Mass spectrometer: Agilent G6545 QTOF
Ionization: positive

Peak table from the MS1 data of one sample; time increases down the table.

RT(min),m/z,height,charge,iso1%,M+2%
3.45,371.168,7.2e3,-,-,-
3.45,748.317,4.9e3,1,49,-
3.45,952.289,4.8e3,1,54,25
3.45,126.091,4.5e3,-,-,-
3.45,638.163,4.4e3,1,42,-
3.45,488.176,4.4e3,-,-,-
3.45,629.238,4.2e3,-,-,-
3.45,700.131,3.6e3,-,-,-
3.45,103.054,3.4e3,-,-,-
3.45,593.640,3.2e3,-,-,-
3.46,373.270,1.6e4,1,18,-
3.46,555.089,9.9e3,1,34,-
3.46,395.252,8.8e3,1,28,-
3.46,270.207,6.2e3,-,-,-
3.46,759.283,5.0e3,1,48,-
3.46,674.208,4.8e3,1,43,-
3.46,415.192,4.5e3,-,-,-
3.46,301.227,4.2e3,-,-,-
3.46,732.285,3.1e3,-,-,-
3.46,658.258,2.8e3,1,52,-
3.47,594.181,1.9e4,1,34,8
3.47,587.074,1.9e4,-,-,-
3.47,644.070,1.6e4,1,35,-
3.47,564.302,1.4e4,1,28,-
3.47,619.129,1.1e4,-,-,-
3.47,297.076,6.7e3,-,-,-
3.47,314.553,6.5e3,2,46,-
3.47,591.093,6.3e3,1,29,-
3.47,632.120,6.0e3,1,30,-
3.47,244.263,5.3e3,-,-,-
3.47,316.228,5.1e3,-,-,-
3.47,552.142,4.5e3,-,-,-
3.47,619.088,4.1e3,-,-,-
3.47,365.107,3.4e3,-,-,-
3.48,220.170,9.3e3,1,20,-
3.48,644.233,8.5e3,1,40,16
3.48,628.097,6.9e3,1,36,-
3.48,486.116,4.9e3,-,-,-
3.48,415.159,4.5e3,-,-,-
3.48,701.164,4.2e3,1,46,-
